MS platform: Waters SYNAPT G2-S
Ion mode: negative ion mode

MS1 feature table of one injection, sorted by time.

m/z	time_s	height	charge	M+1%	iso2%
718.854	823	1.2e3	-	-	-
904.813	823	8.3e2	-	-	-
932.806	823	7.6e2	-	-	-
938.798	823	7.4e2	-	-	-
892.788	823	7.4e2	-	-	-
886.766	823	7.1e2	1	46	38
967.800	823	6.9e2	-	-	-
1000.802	823	6.3e2	-	-	-
562.898	823	5.4e2	-	-	-
442.895	823	5.3e2	-	-	-
854.824	823	5.1e2	-	-	-
864.821	823	5.1e2	1	84	-
646.858	823	5.1e2	-	-	-
630.886	823	5.0e2	-	-	-
1006.773	823	5.0e2	-	-	-
965.798	823	4.9e2	-	-	-
922.813	823	4.7e2	-	-	-
510.881	823	4.6e2	-	-	-
714.843	823	4.6e2	-	-	-
1016.760	823	4.1e2	-	-	-
1068.774	823	3.9e2	-	-	-
990.800	823	3.8e2	-	-	-
1090.741	823	3.4e2	-	-	-
766.770	823	2.9e2	-	-	-
698.777	823	2.7e2	-	-	-
1153.733	823	2.6e2	-	-	-
444.891	823	2.4e2	-	-	-
805.814	823	2.3e2	-	-	-
910.809	824	1.4e3	-	-	-
650.867	824	1.1e3	-	-	-
824.805	824	9.8e2	-	-	-
1054.774	824	9.4e2	-	-	-
870.804	824	8.7e2	-	-	-
426.923	824	8.2e2	-	-	-
766.853	824	8.0e2	-	-	-
937.319	824	8.0e2	-	-	-
896.819	824	7.8e2	-	-	-
941.792	824	7.4e2	-	-	-
1001.795	824	7.3e2	-	-	-
842.825	824	7.2e2	-	-	-
975.788	824	6.6e2	-	-	-
786.836	824	6.6e2	-	-	-
878.816	824	6.4e2	-	-	-
918.801	824	6.4e2	-	-	-
1096.750	824	6.0e2	-	-	-
1014.777	824	5.9e2	-	-	-
1003.783	824	5.8e2	-	-	-
834.757	824	5.7e2	-	-	-
1028.771	824	5.4e2	-	-	-
660.862	824	5.3e2	-	-	-
836.825	824	5.3e2	-	-	-
970.731	824	4.9e2	-	-	-
742.847	824	4.6e2	-	-	-
802.819	824	4.4e2	-	-	-
920.789	824	3.8e2	-	-	-
926.787	824	3.5e2	-	-	-
1084.760	824	3.5e2	-	-	-
812.814	824	3.0e2	-	-	-
294.953	824	2.9e2	-	-	-
470.898	824	2.9e2	-	-	-
831.827	824	2.7e2	-	-	-
960.778	825	1.0e3	-	-	-
688.831	825	9.9e2	-	-	-
756.817	825	8.1e2	-	-	-
734.825	825	7.0e2	-	-	-
552.857	825	6.6e2	-	-	-
530.866	825	6.2e2	-	-	-
884.805	825	6.0e2	-	-	-
326.903	825	5.8e2	-	-	-
728.850	825	5.0e2	-	-	-
948.775	825	5.0e2	-	-	-
812.803	825	3.7e2	-	-	-
782.824	825	3.7e2	-	-	-
894.788	825	3.6e2	-	-	-
858.804	825	3.4e2	-	-	-
896.774	825	3.3e2	-	-	-
226.967	825	3.3e2	-	-	-
912.790	825	3.3e2	-	-	-
600.851	825	2.8e2	-	-	-
608.846	825	2.8e2	-	-	-
534.852	825	2.7e2	-	-	-
222.962	825	2.5e2	-	-	-
1010.752	825	2.2e2	-	-	-
620.844	826	9.2e2	-	-	-
394.890	826	8.7e2	-	-	-
598.852	826	7.5e2	-	-	-
666.839	826	5.8e2	-	-	-
264.935	826	5.2e2	-	-	-
462.878	826	5.0e2	-	-	-
874.783	826	4.5e2	-	-	-
802.807	826	4.1e2	-	-	-
532.864	826	3.0e2	-	-	-
902.748	826	2.8e2	-	-	-
358.935	826	2.7e2	-	-	-
676.835	826	2.6e2	-	-	-
670.812	827	4.6e2	-	-	-
158.978	827	4.1e2	-	-	-
464.877	827	3.9e2	-	-	-
368.891	827	3.1e2	-	-	-
722.830	827	2.6e2	-	-	-
